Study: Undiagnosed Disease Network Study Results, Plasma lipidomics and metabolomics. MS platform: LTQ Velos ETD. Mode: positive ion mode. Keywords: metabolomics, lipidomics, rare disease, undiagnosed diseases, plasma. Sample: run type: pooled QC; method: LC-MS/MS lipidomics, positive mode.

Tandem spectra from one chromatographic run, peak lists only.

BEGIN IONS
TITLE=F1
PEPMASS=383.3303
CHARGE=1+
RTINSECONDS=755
81.041 3
107.116 3
111.129 3
135.106 3
147.156 3
157.094 7
163.173 7
175.141 4
177.164 4
211.220 3
213.186 4
225.125 4
229.054 5
239.165 7
247.227 10
257.203 4
267.232 5
271.175 4
295.193 4
299.285 3
301.052 3
309.229 3
323.167 11
324.241 4
325.227 3
365.227 75
366.253 4
383.334 100
END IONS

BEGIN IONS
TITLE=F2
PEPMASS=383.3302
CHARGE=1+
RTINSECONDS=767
81.098 4
107.135 4
123.140 3
128.965 3
147.117 3
155.072 4
163.208 10
177.116 5
191.235 3
231.272 4
239.114 5
247.251 15
253.148 5
257.259 4
271.275 5
281.300 3
283.302 4
297.793 3
299.119 6
301.141 6
303.280 4
311.013 3
323.225 4
325.225 5
347.357 4
355.270 5
365.294 100
366.424 5
END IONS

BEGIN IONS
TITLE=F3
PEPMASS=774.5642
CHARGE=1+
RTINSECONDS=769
183.986 100
185.099 3
512.286 2
613.581 2
650.563 2
689.352 4
690.207 3
692.774 2
693.466 3
712.648 3
714.465 3
715.348 4
717.179 3
718.485 2
752.980 2
756.490 19
757.455 4
END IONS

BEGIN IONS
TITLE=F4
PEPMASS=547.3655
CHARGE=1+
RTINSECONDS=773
163.051 4
184.118 7
211.050 3
237.279 4
263.166 4
264.232 3
265.288 4
406.143 3
419.258 11
431.447 4
435.311 3
458.996 4
462.100 11
462.991 11
464.982 12
466.083 4
487.076 10
488.173 4
489.345 9
503.099 5
511.544 10
515.501 3
528.691 33
529.530 100
530.343 15
530.947 4
538.321 10
539.343 5
END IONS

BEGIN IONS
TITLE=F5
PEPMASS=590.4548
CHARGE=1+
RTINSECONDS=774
264.319 7
271.004 5
369.066 6
389.341 4
415.355 7
419.729 5
432.273 6
472.449 5
474.290 4
478.405 5
503.611 19
505.077 44
506.051 15
508.975 23
513.531 5
529.754 8
530.584 15
531.351 11
532.422 19
535.950 4
545.676 8
554.361 4
558.567 8
562.484 8
572.577 75
573.410 100
582.216 6
590.448 99
END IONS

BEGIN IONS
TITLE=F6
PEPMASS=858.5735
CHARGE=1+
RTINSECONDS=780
128.953 31
141.031 8
145.889 7
147.989 8
162.001 10
163.096 8
168.117 7
184.073 100
201.246 9
221.035 8
328.940 8
359.778 7
459.244 12
572.271 9
604.203 10
620.731 8
633.150 8
738.546 17
778.557 8
789.702 8
801.371 8
846.195 9
END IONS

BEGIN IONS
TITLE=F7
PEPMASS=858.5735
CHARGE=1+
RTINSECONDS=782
458.383 13
518.384 55
522.088 13
583.198 11
662.672 13
676.837 14
686.619 12
696.862 11
738.594 21
739.453 24
762.324 11
771.827 12
773.094 100
775.214 24
776.379 45
777.468 56
796.410 11
797.587 34
798.644 37
799.545 73
800.378 26
801.170 13
814.874 74
822.641 14
826.736 39
829.225 11
840.712 78
841.549 11
END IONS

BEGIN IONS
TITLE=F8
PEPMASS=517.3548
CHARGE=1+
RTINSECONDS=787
313.350 6
335.327 6
355.388 5
357.142 10
359.157 7
375.260 7
383.350 4
385.462 6
399.195 5
405.446 6
419.245 8
421.388 6
429.278 5
431.975 22
432.909 12
435.046 13
436.018 5
457.223 18
459.265 15
460.069 6
467.540 14
474.154 6
481.403 19
485.340 13
489.349 4
498.542 5
499.397 100
500.399 11
END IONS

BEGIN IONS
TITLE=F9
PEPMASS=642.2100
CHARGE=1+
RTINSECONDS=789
128.954 12
144.927 7
171.122 6
223.064 16
225.953 6
237.079 47
252.051 6
267.004 8
281.052 16
285.009 19
299.062 15
341.017 12
343.219 10
355.069 100
359.028 15
429.081 7
432.175 6
435.495 7
495.451 9
499.257 8
536.700 6
542.921 7
613.053 7
END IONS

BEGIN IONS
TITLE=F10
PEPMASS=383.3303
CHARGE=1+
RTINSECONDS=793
107.013 6
123.158 4
135.063 5
157.124 11
163.122 11
171.205 5
173.133 4
175.152 10
177.226 6
191.182 6
205.098 6
211.163 4
213.136 6
247.171 11
253.120 6
257.212 6
267.213 5
271.192 5
295.222 5
297.234 7
299.097 7
301.031 6
323.081 14
325.141 4
347.106 5
355.352 6
365.266 100
366.301 8
END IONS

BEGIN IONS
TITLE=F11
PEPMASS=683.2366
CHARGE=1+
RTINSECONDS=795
245.091 4
339.385 5
363.171 5
367.320 4
379.170 4
395.179 3
504.851 6
524.527 4
558.495 4
559.673 4
577.363 3
584.005 5
585.828 6
595.085 20
595.928 4
598.041 15
598.883 9
601.189 16
621.619 4
623.371 19
625.409 100
627.417 33
640.019 5
647.485 6
657.241 6
664.675 5
665.766 5
666.563 4
END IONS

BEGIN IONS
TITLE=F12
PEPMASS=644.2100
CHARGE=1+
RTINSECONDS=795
223.008 9
224.995 8
355.030 12
356.208 7
357.084 17
371.053 12
372.157 16
373.076 25
428.882 3
431.022 3
445.189 6
446.166 2
447.131 19
579.175 6
593.658 4
594.973 100
609.174 18
626.708 3
END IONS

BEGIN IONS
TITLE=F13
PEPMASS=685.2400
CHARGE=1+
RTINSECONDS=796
371.282 6
384.441 6
426.304 7
429.151 8
431.378 5
457.164 6
475.716 7
511.532 9
526.369 7
583.747 5
587.335 6
593.547 5
597.076 13
597.884 6
600.103 30
601.212 23
603.187 19
613.371 9
623.122 6
625.579 29
626.748 49
627.545 100
640.985 13
641.886 6
649.648 11
666.802 13
667.613 32
668.727 29
END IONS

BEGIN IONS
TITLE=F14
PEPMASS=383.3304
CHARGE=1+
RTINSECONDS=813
95.101 6
107.118 5
109.143 7
123.136 4
145.185 5
157.165 16
163.105 13
175.097 5
199.157 6
211.157 6
239.173 9
241.165 5
243.303 11
245.227 6
253.208 6
257.317 9
271.266 9
289.323 6
295.305 5
298.987 7
301.039 6
303.247 4
312.120 5
323.089 11
324.335 7
325.233 9
365.362 100
366.182 12
END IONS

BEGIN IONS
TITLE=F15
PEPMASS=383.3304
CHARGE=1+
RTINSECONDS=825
81.086 5
95.057 3
149.135 2
164.961 2
171.165 5
197.196 3
201.067 3
205.228 2
211.163 2
213.248 2
229.292 2
239.170 4
243.208 2
247.239 10
257.272 3
267.282 2
271.272 4
285.310 3
295.295 2
301.173 4
313.357 3
323.066 3
327.276 3
337.274 2
341.312 3
365.331 51
366.304 4
383.332 100
END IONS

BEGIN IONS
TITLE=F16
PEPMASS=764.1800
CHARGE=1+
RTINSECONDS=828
679.343 2
713.035 32
727.063 2
728.404 21
729.111 100
746.741 3
END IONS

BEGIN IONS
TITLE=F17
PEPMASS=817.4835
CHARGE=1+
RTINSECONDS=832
264.980 3
283.009 100
535.483 30
547.296 2
557.510 26
575.520 6
END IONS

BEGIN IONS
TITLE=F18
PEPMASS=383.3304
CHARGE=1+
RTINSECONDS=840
123.116 5
131.126 4
135.095 4
145.106 5
149.136 5
157.094 15
163.121 17
173.102 5
175.087 6
183.059 6
219.776 4
229.198 4
239.170 9
247.255 13
253.196 12
257.236 5
261.285 7
267.112 4
271.293 8
273.253 4
296.360 4
301.255 7
309.311 8
323.317 9
324.190 4
355.291 4
365.282 100
366.392 8
END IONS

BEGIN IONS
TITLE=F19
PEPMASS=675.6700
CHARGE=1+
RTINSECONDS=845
125.000 3
184.073 100
185.077 28
186.078 12
END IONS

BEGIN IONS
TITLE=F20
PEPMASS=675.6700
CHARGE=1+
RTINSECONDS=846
184.002 100
185.011 30
186.042 16
321.252 2
338.293 91
617.503 2
657.461 14
END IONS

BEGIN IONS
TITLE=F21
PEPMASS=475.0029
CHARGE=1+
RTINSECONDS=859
183.089 9
237.142 12
267.122 7
293.264 9
300.251 8
302.965 11
321.764 11
325.053 11
333.204 8
357.239 11
377.302 9
389.742 17
392.855 27
398.371 12
411.446 8
414.785 34
417.298 23
418.314 25
419.289 26
431.084 11
433.087 9
439.367 14
443.360 26
456.403 37
457.455 100
458.960 53
459.933 7
464.357 8
END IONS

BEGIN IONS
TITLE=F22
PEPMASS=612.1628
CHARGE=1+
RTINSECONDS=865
104.107 3
147.066 3
149.045 26
167.056 7
207.032 3
221.085 4
223.064 70
225.043 24
239.095 3
266.999 3
281.051 61
285.010 10
297.084 8
299.062 53
355.070 100
357.068 2
386.288 2
400.983 7
401.155 2
418.998 2
455.372 2
475.003 7
488.444 2
553.363 15
END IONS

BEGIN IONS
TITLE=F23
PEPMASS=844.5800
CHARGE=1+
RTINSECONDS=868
184.084 30
363.387 9
502.455 11
506.326 34
518.476 17
557.240 10
588.492 24
626.421 26
668.571 13
687.790 12
704.486 14
724.193 24
726.547 16
750.479 11
759.567 61
760.399 20
762.420 38
763.171 35
773.181 24
784.070 18
785.551 100
791.154 11
800.430 36
802.012 28
808.867 24
809.730 17
814.546 19
826.559 46
END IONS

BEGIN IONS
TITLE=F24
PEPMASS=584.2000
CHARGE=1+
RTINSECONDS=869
237.079 100
238.080 31
239.076 55
311.098 5
312.099 3
313.095 6
END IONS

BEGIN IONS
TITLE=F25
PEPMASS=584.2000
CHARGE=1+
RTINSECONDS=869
237.081 21
238.109 8
239.090 14
373.070 5
533.204 2
534.348 9
535.165 100
END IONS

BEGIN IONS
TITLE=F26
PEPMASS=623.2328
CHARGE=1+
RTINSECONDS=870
267.188 22
295.144 25
337.322 72
339.341 35
343.219 22
357.149 20
415.375 16
505.352 27
520.876 20
536.773 17
537.976 69
539.104 57
541.053 79
543.294 16
546.727 25
558.822 21
561.329 22
563.368 59
564.660 23
565.667 56
567.230 100
579.123 33
581.066 16
587.091 24
604.363 21
605.268 100
606.525 22
613.822 36
END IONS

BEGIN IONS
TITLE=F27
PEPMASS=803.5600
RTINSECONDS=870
184.073 17
185.077 3
219.174 100
220.178 75
221.181 15
END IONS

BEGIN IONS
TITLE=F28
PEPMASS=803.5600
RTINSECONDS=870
203.105 6
204.117 4
219.135 100
220.137 69
221.144 17
561.323 2
562.214 5
729.370 3
730.375 10
784.433 2
785.525 16
786.447 48
END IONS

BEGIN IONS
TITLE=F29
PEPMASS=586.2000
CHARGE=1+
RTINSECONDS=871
237.079 69
238.080 41
239.076 100
240.077 24
241.072 17
312.099 2
313.095 8
314.097 3
315.093 3
END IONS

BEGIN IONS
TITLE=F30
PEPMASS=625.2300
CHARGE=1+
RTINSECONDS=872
134.033 6
203.262 5
325.368 6
331.209 8
337.265 6
338.330 3
339.350 3
360.348 4
387.281 100
402.271 4
454.081 3
470.395 7
500.838 3
534.629 4
540.344 10
541.177 7
543.217 10
553.293 4
563.357 19
564.502 7
566.148 8
567.013 4
569.434 15
575.283 5
581.209 5
606.851 7
607.621 13
608.589 9
END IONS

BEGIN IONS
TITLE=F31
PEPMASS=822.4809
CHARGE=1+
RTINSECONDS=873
130.897 1
184.073 15
188.960 1
245.807 1
263.181 1
274.171 1
284.697 1
325.811 1
330.108 3
386.139 3
465.853 2
491.114 2
548.273 6
548.445 1
551.644 1
604.331 7
646.198 1
648.781 1
651.879 4
658.400 4
669.555 2
671.073 1
671.721 3
675.116 2
681.988 2
689.999 1
766.439 15
822.486 100
END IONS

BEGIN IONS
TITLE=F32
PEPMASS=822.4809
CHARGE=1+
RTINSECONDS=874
184.036 5
386.131 15
523.547 4
548.261 8
549.589 3
604.356 81
639.632 2
737.109 8
740.153 8
741.207 3
760.092 3
761.943 3
763.308 32
764.151 2
764.901 4
766.409 100
804.542 15
805.660 3
END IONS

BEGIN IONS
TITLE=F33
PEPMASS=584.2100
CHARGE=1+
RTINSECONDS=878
237.015 21
238.032 8
239.016 14
311.052 2
313.062 3
373.023 4
387.076 2
534.502 13
535.133 100
END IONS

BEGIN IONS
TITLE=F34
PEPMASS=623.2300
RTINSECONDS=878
128.036 8
131.025 6
141.010 6
145.163 15
147.173 8
157.109 7
159.057 7
169.154 9
171.183 10
181.160 8
183.143 10
185.207 7
187.149 7
197.081 13
211.183 15
223.189 8
225.261 7
227.135 6
237.190 9
239.286 15
293.209 7
297.304 8
311.370 11
313.275 100
337.374 13
367.313 24
533.643 15
604.432 6
END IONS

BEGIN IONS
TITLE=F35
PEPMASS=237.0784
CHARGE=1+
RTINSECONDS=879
56.063 3
81.017 4
99.113 15
104.951 8
120.932 11
123.163 20
125.142 13
133.175 2
143.122 4
149.966 3
152.198 7
153.176 3
155.075 3
179.132 27
191.168 25
201.171 22
205.180 11
209.071 6
219.221 100
END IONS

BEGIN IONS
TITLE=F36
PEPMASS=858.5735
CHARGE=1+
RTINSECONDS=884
183.973 32
530.358 7
578.547 13
651.642 10
675.725 11
700.569 8
702.477 11
716.508 8
738.557 8
740.389 10
755.352 28
770.535 16
773.439 58
776.249 19
777.427 10
787.773 8
798.562 22
799.530 100
800.602 58
801.532 22
814.518 9
815.641 10
822.847 11
826.615 24
827.759 28
839.780 10
840.739 45
841.708 17
END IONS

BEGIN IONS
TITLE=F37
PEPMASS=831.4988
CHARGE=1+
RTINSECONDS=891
264.985 4
282.940 100
549.454 33
571.428 32
575.249 3
589.518 5
743.023 2
772.318 2
831.499 4
END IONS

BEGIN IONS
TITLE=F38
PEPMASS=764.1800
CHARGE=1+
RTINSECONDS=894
625.124 4
639.322 2
640.276 2
656.080 3
657.047 16
699.069 4
704.481 2
705.452 3
713.006 3
728.964 15
731.112 2
745.287 4
746.451 27
747.097 100
748.036 2
END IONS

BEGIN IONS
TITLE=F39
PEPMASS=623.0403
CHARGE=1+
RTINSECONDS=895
91.055 2
95.085 3
128.953 5
147.066 6
149.045 29
167.055 4
221.084 5
299.059 2
400.985 8
418.999 3
460.954 7
534.970 100
552.975 3
END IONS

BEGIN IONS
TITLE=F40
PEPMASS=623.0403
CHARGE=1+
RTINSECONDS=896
221.086 4
309.091 2
313.368 3
339.232 3
341.215 2
401.076 11
451.323 2
460.850 9
463.484 2
507.356 2
519.238 4
534.966 100
536.041 11
537.820 4
538.961 3
541.166 13
561.476 2
562.540 7
563.378 5
565.013 4
565.648 3
567.469 4
604.620 9
605.468 16
END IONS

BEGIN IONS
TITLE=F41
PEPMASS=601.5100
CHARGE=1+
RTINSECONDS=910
203.120 3
204.168 4
257.208 2
269.144 4
270.160 7
271.191 4
313.200 56
314.207 100
315.207 70
344.159 2
368.251 2
369.230 3
543.287 3
583.343 8
584.376 3
601.503 37
END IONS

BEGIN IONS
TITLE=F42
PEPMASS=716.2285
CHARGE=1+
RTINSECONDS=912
146.981 2
149.045 12
163.060 2
207.032 2
221.084 5
223.064 13
225.043 9
237.079 62
266.999 7
281.051 20
285.009 28
297.084 2
299.061 23
311.097 2
341.018 40
355.070 100
359.028 41
371.101 7
429.088 16
END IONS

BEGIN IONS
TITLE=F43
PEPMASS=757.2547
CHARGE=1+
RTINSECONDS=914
183.983 17
352.059 12
393.422 8
403.256 9
483.566 9
503.326 14
510.203 8
573.511 8
574.489 13
612.522 11
614.557 19
621.081 9
632.289 9
670.433 13
672.192 8
675.109 15
681.481 8
682.473 8
696.589 35
697.435 100
698.495 99
699.456 34
713.403 19
721.392 11
728.640 9
734.582 9
738.759 15
739.650 36
END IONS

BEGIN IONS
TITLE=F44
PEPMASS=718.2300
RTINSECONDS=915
149.045 14
184.073 16
223.064 19
225.044 10
237.080 77
238.080 18
239.076 22
281.051 20
282.052 7
283.049 14
285.010 17
287.008 9
299.061 17
300.061 7
301.061 7
341.018 26
342.019 15
343.016 30
355.070 93
356.071 58
357.068 100
359.029 29
360.029 20
361.027 31
371.104 8
429.087 14
430.089 14
431.086 35
END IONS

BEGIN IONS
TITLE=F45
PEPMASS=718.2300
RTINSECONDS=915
223.067 3
225.098 3
281.074 2
283.055 2
297.065 4
299.097 3
355.077 7
356.110 5
357.041 9
371.105 11
372.085 8
373.070 14
429.077 27
430.056 21
431.072 54
445.110 15
446.110 8
447.065 33
521.174 4
652.328 3
653.161 10
667.431 5
669.039 100
683.151 43
END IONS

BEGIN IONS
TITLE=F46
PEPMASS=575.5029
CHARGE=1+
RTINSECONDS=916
121.099 3
123.030 4
133.059 3
135.157 5
137.071 4
145.081 2
147.025 4
149.069 6
151.157 3
161.151 5
163.088 7
165.131 3
175.107 6
177.114 4
189.066 4
221.172 5
235.093 2
239.162 22
245.169 9
249.158 2
263.178 37
301.203 5
313.225 4
319.205 41
483.482 2
501.467 9
519.444 5
575.495 100
END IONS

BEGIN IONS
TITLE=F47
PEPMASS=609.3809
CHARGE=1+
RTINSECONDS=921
104.107 5
161.913 4
164.094 4
184.074 100
185.078 10
197.931 5
272.722 5
282.205 5
369.342 5
387.682 5
END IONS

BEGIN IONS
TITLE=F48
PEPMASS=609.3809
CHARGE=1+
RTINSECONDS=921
184.050 70
185.129 10
355.084 21
415.176 6
416.386 5
417.173 5
419.269 6
475.370 8
483.277 6
491.296 6
505.257 8
519.409 5
522.330 5
525.025 6
527.331 18
528.282 6
533.453 7
535.117 9
549.186 14
551.310 37
552.088 4
553.449 9
575.574 5
577.325 5
579.435 4
590.722 41
591.574 100
592.414 43
END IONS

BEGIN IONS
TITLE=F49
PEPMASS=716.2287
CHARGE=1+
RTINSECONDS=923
90.128 3
145.999 3
149.046 7
184.073 26
210.224 3
221.085 4
223.063 15
225.044 9
237.079 72
253.187 4
262.963 3
263.842 3
267.001 8
281.051 23
285.010 27
299.061 20
330.707 3
341.018 36
355.070 100
359.028 34
371.094 4
429.089 14
499.711 3
562.856 4
567.264 3
640.093 4
698.699 3
END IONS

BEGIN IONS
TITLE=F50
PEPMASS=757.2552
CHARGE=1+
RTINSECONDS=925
184.068 100
418.295 17
457.296 32
474.988 26
492.748 17
500.509 15
501.245 36
616.660 26
657.182 16
669.234 25
671.470 22
672.306 56
673.191 16
675.231 54
695.656 23
696.616 41
697.573 98
698.613 52
699.595 85
700.742 20
701.584 21
711.521 21
712.742 21
721.411 25
726.668 26
728.048 14
735.545 16
739.190 62
END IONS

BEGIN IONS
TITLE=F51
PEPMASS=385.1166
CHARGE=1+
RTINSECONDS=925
147.066 8
149.045 53
163.061 46
167.055 9
181.071 11
220.971 2
237.079 3
281.051 99
283.030 3
297.046 100
299.062 98
385.117 57
END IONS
